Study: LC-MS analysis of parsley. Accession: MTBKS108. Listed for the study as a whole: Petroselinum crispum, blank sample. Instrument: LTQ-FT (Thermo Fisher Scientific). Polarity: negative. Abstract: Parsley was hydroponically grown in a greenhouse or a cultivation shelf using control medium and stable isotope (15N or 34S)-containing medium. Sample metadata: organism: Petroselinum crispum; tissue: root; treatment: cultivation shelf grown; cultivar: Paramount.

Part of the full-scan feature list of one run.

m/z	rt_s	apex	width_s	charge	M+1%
569.165	2472	2.3e4	16	1	20
667.209	2472	2.3e4	16	1	39
487.092	2472	1.5e4	22	-	-
973.285	2472	1.3e4	16	1	50
647.182	2472	1.2e4	26	1	46
629.209	2474	3.9e4	18	1	24
389.182	2474	3.1e4	14	-	-
1167.366	2474	2.5e4	14	-	-
886.300	2474	2.2e4	14	1	41
761.288	2474	2.2e4	12	1	19
815.262	2477	4.7e4	13	1	38
724.210	2477	2.4e4	14	1	26
515.177	2477	1.2e4	16	-	-
597.146	2479	5.4e4	25	1	27
837.341	2479	4.3e4	13	1	36
603.157	2479	2.7e4	25	1	23
1005.275	2479	2.6e4	13	1	49
711.215	2479	1.6e4	15	-	-
1099.314	2479	1.3e4	11	1	56
491.177	2481	4.8e4	17	1	21
465.234	2481	2.0e4	14	1	21
773.215	2483	6.9e4	14	1	33
833.309	2483	4.4e4	12	1	44
805.293	2483	4.1e4	10	1	41
747.308	2483	1.9e4	14	1	29
727.209	2483	1.6e4	14	1	29
518.167	2485	2.0e4	21	1	23
567.209	2485	1.7e4	19	1	28
609.146	2487	2.2e4	18	1	31
744.280	2487	1.9e4	14	-	-
463.219	2487	1.6e4	25	-	-
461.203	2489	2.6e4	16	1	30
618.204	2489	2.4e4	14	1	25
785.251	2489	2.0e4	23	1	39
477.107	2489	1.7e4	25	-	-
745.293	2489	1.7e4	18	-	-
1123.338	2489	1.3e4	16	1	56
679.152	2489	1.3e4	14	1	39
552.157	2491	5.7e4	14	1	23
575.271	2491	3.1e4	16	1	31
933.268	2491	2.1e4	14	1	43
623.183	2491	2.0e4	16	1	30
643.260	2491	1.8e4	14	1	32
979.332	2491	1.7e4	10	1	38
525.138	2491	1.5e4	16	1	22
575.235	2493	2.5e4	16	1	30
513.162	2493	2.4e4	12	1	20
961.356	2493	2.2e4	14	1	54
403.161	2493	1.3e4	9	-	-
479.156	2495	5.7e4	14	1	23
353.051	2495	5.4e4	31	1	16
563.141	2495	3.9e4	22	1	27
753.261	2495	2.0e4	16	1	45
819.271	2495	1.5e4	35	-	-
471.187	2497	4.3e4	20	1	25
761.230	2497	3.7e4	16	1	42
643.097	2497	2.6e4	24	1	23
549.125	2497	2.0e4	29	1	28
775.266	2497	1.4e4	12	1	29
705.204	2499	5.0e4	10	1	26
447.151	2501	7.3e4	16	1	20
423.130	2501	3.2e4	16	1	20
699.250	2501	2.7e4	16	1	42
607.167	2501	2.2e4	16	-	-
403.161	2501	1.7e4	14	-	-
503.177	2503	4.0e4	16	1	21
741.261	2503	1.2e4	12	-	-
1099.332	2505	4.7e4	23	1	58
749.230	2505	3.0e4	12	1	38
841.314	2505	3.0e4	15	1	46
585.146	2505	1.7e4	17	1	30
459.187	2505	1.3e4	17	-	-
938.448	2505	1.3e4	12	1	51
585.183	2507	3.8e4	21	1	27
877.371	2507	1.3e4	17	-	-
549.183	2509	1.7e4	15	-	-
595.188	2509	1.5e4	17	1	29
542.188	2509	1.3e4	17	-	-
373.187	2511	6.0e4	19	1	17
651.193	2511	3.9e4	15	1	25
605.172	2511	2.0e4	21	1	32
546.220	2511	1.4e4	21	1	28
1107.321	2511	1.3e4	13	1	48
835.361	2514	7.5e4	15	1	38
1015.368	2514	2.4e4	13	1	62
737.230	2514	2.0e4	23	1	41
634.272	2514	1.8e4	17	1	41
923.283	2514	1.7e4	13	1	55
1199.406	2514	1.6e4	15	1	72
879.387	2514	1.4e4	17	1	42
939.315	2516	3.2e4	13	1	38
613.214	2516	2.8e4	17	1	24
495.151	2516	2.4e4	19	1	25
889.335	2516	1.7e4	13	1	44
847.231	2516	1.3e4	13	-	-
515.141	2516	1.3e4	15	-	-
861.283	2516	1.3e4	19	1	58
953.366	2518	2.3e4	15	1	46
949.356	2518	1.7e4	11	1	45
480.173	2518	1.6e4	23	-	-
399.130	2518	1.3e4	21	-	-
500.178	2522	1.9e4	15	1	20
741.355	2522	1.4e4	12	1	35
545.151	2524	5.8e4	25	1	25
771.199	2524	1.7e4	12	-	-
583.224	2526	2.2e4	41	1	25
625.307	2526	2.1e4	15	-	-
733.292	2528	2.5e4	13	1	34
653.136	2530	2.1e4	15	1	24
841.205	2530	1.8e4	15	1	44
665.220	2533	2.2e4	20	1	32
589.120	2533	1.8e4	13	-	-
593.209	2535	5.3e4	22	1	27
501.161	2535	2.8e4	18	1	26
387.130	2535	1.7e4	18	-	-
599.198	2535	1.7e4	18	1	33
1117.378	2535	1.4e4	13	1	62
441.177	2535	1.4e4	16	-	-
479.213	2537	4.4e4	18	-	-
695.219	2537	3.1e4	22	1	35
421.081	2537	2.8e4	22	1	25
641.209	2537	2.7e4	16	1	32
593.281	2537	1.5e4	20	-	-
585.182	2539	4.0e4	18	1	29
575.235	2539	1.7e4	18	1	32
493.193	2539	1.6e4	18	-	-
727.245	2542	1.3e4	16	1	30
331.082	2542	1.3e4	20	1	19
556.131	2544	1.6e4	20	-	-
741.261	2544	1.4e4	18	1	32
959.377	2546	6.1e4	13	1	54
528.230	2546	4.5e4	15	1	21
987.279	2546	2.7e4	13	1	52
594.277	2546	2.4e4	17	1	35
622.177	2546	2.0e4	22	1	30
955.346	2546	1.9e4	19	1	54
501.211	2546	1.5e4	15	1	28
1045.341	2548	1.8e4	17	1	49
509.130	2548	1.4e4	17	-	-
551.177	2551	3.8e4	18	1	36
482.287	2551	2.5e4	10	1	28
851.356	2551	1.7e4	14	1	45
547.240	2551	1.6e4	16	1	39
590.246	2551	1.3e4	29	-	-
683.219	2552	3.7e4	14	1	29
461.203	2552	3.0e4	36	1	25
591.266	2552	1.3e4	48	-	-
847.325	2552	1.3e4	18	-	-
893.272	2554	1.5e4	14	1	36
524.199	2554	1.3e4	22	1	32
795.199	2556	4.6e4	18	1	38
477.107	2556	4.5e4	25	1	21
637.178	2556	2.8e4	22	1	33
421.208	2556	2.1e4	13	-	-
705.251	2558	2.3e4	18	1	38
703.225	2558	1.7e4	35	1	31
419.192	2558	1.6e4	16	-	-
547.204	2560	1.7e4	18	1	31
1111.316	2560	1.2e4	12	1	62
535.182	2562	6.7e4	16	1	31
579.208	2562	2.1e4	19	1	34
897.195	2562	1.3e4	10	1	44
431.175	2564	3.3e4	19	1	21
549.162	2564	2.8e4	17	1	27
729.261	2564	2.1e4	13	1	31
591.193	2566	7.1e4	24	1	26
693.204	2566	4.9e4	17	1	36
579.136	2566	1.8e4	18	1	38
545.188	2566	1.8e4	16	1	19
975.301	2566	1.3e4	13	1	43
905.310	2569	6.6e4	14	1	51
489.162	2569	3.1e4	14	1	18
535.167	2569	2.6e4	16	1	17
951.372	2569	2.3e4	12	1	30
341.124	2571	4.5e4	22	1	16
1027.406	2571	2.8e4	14	1	57
861.320	2573	3.2e4	17	1	47
1209.377	2573	2.5e4	15	1	41
1007.292	2573	1.6e4	15	-	-
945.343	2573	1.4e4	17	1	54
549.256	2573	1.2e4	15	-	-
515.178	2576	4.8e4	17	1	26
653.210	2576	4.2e4	17	1	26
555.164	2576	3.1e4	22	1	29
561.183	2576	2.6e4	19	1	30
723.251	2576	2.0e4	19	1	45
113.040	2576	1.7e4	19	-	-
1035.376	2576	1.3e4	15	1	49
1168.429	2578	2.7e4	15	1	63
514.187	2578	2.6e4	12	-	-
619.173	2578	1.9e4	18	1	60
1135.377	2578	1.7e4	15	1	56
614.144	2578	1.6e4	37	-	-
649.155	2578	1.4e4	19	1	40
552.733	2578	1.3e4	37	-	-
371.135	2581	4.9e4	17	1	22
622.206	2581	1.9e4	19	-	-
682.184	2581	1.8e4	17	-	-
751.269	2581	1.6e4	12	-	-
643.225	2583	1.5e4	16	1	31
593.188	2583	1.4e4	18	-	-
511.240	2586	7.3e4	13	1	23
1085.431	2586	1.4e4	9	-	-
357.119	2588	2.8e4	16	-	-
585.183	2588	2.1e4	20	1	30
549.183	2588	1.7e4	11	1	29
732.214	2590	3.0e4	15	1	31
599.162	2590	1.7e4	18	1	27
593.151	2592	2.9e4	13	1	32
618.278	2592	2.5e4	28	1	38
583.225	2592	1.9e4	18	1	31
695.219	2594	2.6e4	16	1	39
609.146	2594	2.4e4	16	1	30
565.157	2594	1.9e4	30	1	29
509.224	2596	5.2e4	16	1	20
775.246	2596	3.6e4	14	1	40
741.224	2596	3.2e4	13	1	39
593.209	2596	2.7e4	16	1	31
547.131	2596	1.3e4	18	-	-
645.167	2599	1.5e4	16	1	37
495.208	2601	3.6e4	16	1	21
533.134	2601	3.2e4	19	1	21
519.172	2603	6.6e4	14	1	22
473.167	2603	4.0e4	14	1	22
533.188	2603	3.0e4	14	1	22
849.246	2603	2.4e4	19	1	51
589.214	2603	2.2e4	16	1	32
571.219	2603	2.0e4	32	1	42
579.209	2603	1.5e4	21	1	45
451.092	2603	1.3e4	21	-	-
689.245	2606	7.3e4	27	1	34
1093.364	2606	3.6e4	12	1	48
819.272	2606	2.3e4	14	1	42
683.183	2606	2.0e4	16	1	36
417.177	2606	1.7e4	27	-	-
1315.382	2608	2.9e4	14	1	61
443.029	2608	2.5e4	18	1	16
1035.358	2608	1.9e4	14	1	45
637.178	2608	1.8e4	16	1	28
1061.302	2608	1.6e4	14	1	61
573.183	2610	5.8e4	13	1	27
975.301	2610	3.8e4	13	1	57
595.225	2610	3.2e4	43	-	-
1153.364	2610	2.5e4	13	1	38
682.183	2610	2.0e4	16	-	-
647.219	2610	1.8e4	25	1	33
753.210	2610	1.6e4	13	-	-
1193.380	2610	1.5e4	11	1	54
620.177	2610	1.3e4	16	-	-
614.151	2610	1.3e4	44	-	-
690.921	2610	1.3e4	11	-	-
371.135	2613	6.0e4	16	1	16
203.082	2613	1.6e4	9	-	-
967.313	2613	1.5e4	16	1	34
1307.428	2613	1.5e4	11	-	-
633.219	2613	1.3e4	15	1	28
971.259	2615	2.7e4	13	1	40
1155.381	2615	2.3e4	15	1	52
849.259	2615	1.9e4	9	-	-
631.178	2617	5.2e4	13	1	28
963.305	2617	4.7e4	13	1	47
711.251	2617	3.6e4	17	1	34
883.242	2617	2.1e4	13	1	42
669.219	2617	1.6e4	20	1	41
607.167	2617	1.5e4	15	-	-
653.172	2617	1.5e4	18	-	-
1027.332	2617	1.5e4	25	-	-
614.183	2617	1.4e4	13	-	-
757.304	2617	1.3e4	19	-	-
690.945	2617	1.3e4	21	-	-
347.117	2619	3.4e4	21	1	19
987.326	2619	2.3e4	13	-	-
1083.416	2619	1.6e4	13	1	68
595.298	2619	1.4e4	15	-	-
453.140	2621	5.7e4	14	1	23
623.191	2621	4.7e4	14	1	32
614.159	2621	1.4e4	27	-	-
549.220	2621	1.3e4	19	-	-
747.226	2621	1.3e4	17	1	64
471.151	2621	1.3e4	14	-	-
551.129	2624	3.5e4	24	-	-
463.219	2624	3.0e4	12	1	16
1081.333	2624	2.5e4	27	1	54
1085.390	2624	2.3e4	17	1	59
805.257	2624	2.2e4	19	1	51
641.172	2624	1.7e4	14	-	-
641.246	2624	1.6e4	14	1	35
927.305	2624	1.4e4	12	-	-
687.250	2625	2.1e4	14	1	34
614.173	2625	1.3e4	23	-	-
917.321	2627	4.1e4	14	1	53
709.189	2627	1.7e4	12	1	52
683.313	2629	1.6e4	12	1	28
657.203	2629	1.3e4	16	-	-
533.167	2631	5.3e4	18	1	33
551.132	2631	4.8e4	18	1	11
991.337	2631	2.0e4	31	1	53
691.235	2631	1.9e4	40	-	-
375.166	2631	1.5e4	16	-	-
805.220	2631	1.5e4	40	1	62
203.082	2634	7.2e4	19	1	12
827.217	2634	6.7e4	18	1	45
605.236	2634	3.3e4	16	1	43
321.073	2634	1.8e4	31	-	-
831.320	2636	5.5e4	19	1	41
1061.391	2636	4.8e4	15	1	58
855.211	2636	2.0e4	15	1	46
741.215	2636	1.6e4	12	1	49
881.135	2636	1.5e4	21	1	45
690.932	2636	1.5e4	38	-	-
404.110	2636	1.3e4	31	-	-
843.210	2638	3.5e4	21	1	47
987.327	2638	2.6e4	15	1	53
589.098	2638	1.6e4	22	1	32
803.261	2638	1.4e4	12	-	-
645.167	2640	3.4e4	19	1	34
579.136	2640	1.3e4	19	1	50
777.235	2641	1.9e4	15	1	28
547.167	2641	1.5e4	15	-	-
727.293	2641	1.4e4	17	-	-
763.209	2644	1.9e4	49	1	35
543.172	2646	4.0e4	15	1	28
614.167	2646	1.4e4	26	-	-
819.246	2646	1.2e4	17	1	61
569.245	2648	2.3e4	15	1	27
693.251	2648	2.2e4	22	1	36
951.253	2648	2.1e4	18	1	38
761.266	2650	2.8e4	51	1	33
1001.269	2650	2.6e4	13	1	50
695.146	2650	1.9e4	18	1	39
885.293	2650	1.7e4	22	1	38
823.220	2650	1.4e4	17	1	49
537.161	2650	1.3e4	18	1	28
771.199	2652	6.0e4	13	1	27
609.219	2652	5.2e4	18	1	32
593.151	2652	1.5e4	18	1	33
757.303	2652	1.4e4	20	1	39
547.146	2652	1.3e4	18	1	39
481.229	2655	4.3e4	18	1	18
591.012	2655	2.5e4	28	1	26
551.271	2655	2.5e4	13	1	28
549.219	2655	2.2e4	18	1	24
565.193	2657	3.4e4	20	1	22
435.187	2657	2.6e4	15	1	19
723.141	2657	2.3e4	24	1	38
613.250	2657	1.3e4	11	1	34
603.157	2659	6.1e4	17	1	26
687.229	2659	4.4e4	20	1	37
551.177	2659	1.8e4	17	1	29
546.129	2659	1.6e4	18	1	33
475.182	2662	2.8e4	17	1	17
509.224	2664	4.4e4	31	-	-
559.167	2664	3.1e4	22	1	33
593.281	2664	2.5e4	37	1	29
415.088	2664	1.7e4	24	-	-
817.219	2664	1.5e4	18	1	33
683.183	2666	1.6e4	15	1	37
687.214	2668	4.6e4	15	1	31
661.180	2668	4.1e4	15	1	27
549.255	2668	4.0e4	17	1	32
903.293	2668	1.3e4	15	1	64
595.297	2670	7.3e4	11	1	28
599.198	2670	4.5e4	15	1	31
785.193	2670	1.5e4	13	1	39
415.161	2670	1.3e4	26	1	23
727.199	2672	5.6e4	17	1	35
661.271	2674	5.5e4	18	1	39
514.120	2674	4.0e4	18	1	22
417.177	2674	2.7e4	24	1	23
867.293	2674	1.5e4	16	1	56
613.214	2674	1.5e4	16	1	32
705.225	2677	2.7e4	13	1	28
585.182	2677	2.2e4	24	1	26
961.225	2677	2.1e4	13	1	47
580.167	2677	2.1e4	20	1	26
477.198	2677	1.3e4	18	-	-
487.182	2679	4.7e4	17	1	28
509.130	2679	3.2e4	17	1	19
621.182	2679	3.0e4	20	1	31
441.198	2679	2.7e4	13	1	15
821.287	2679	2.1e4	19	1	37
563.108	2679	1.8e4	27	1	28
641.209	2681	1.7e4	15	-	-
1059.337	2685	1.9e4	14	1	40
1013.331	2685	1.7e4	14	1	54
575.075	2685	1.4e4	19	1	26
565.156	2687	6.0e4	14	1	24
593.209	2687	4.0e4	16	1	27
611.162	2687	3.3e4	16	1	36
431.098	2687	3.0e4	14	1	20
617.224	2687	1.8e4	25	1	30
833.288	2687	1.5e4	19	1	44
1039.332	2687	1.3e4	12	1	47
779.234	2689	3.9e4	15	1	30
589.087	2689	2.9e4	25	1	24
560.199	2689	1.2e4	21	-	-
549.256	2691	4.6e4	16	1	25
993.347	2691	1.6e4	13	1	47
649.141	2691	1.6e4	14	1	31
431.156	2693	5.6e4	17	1	22
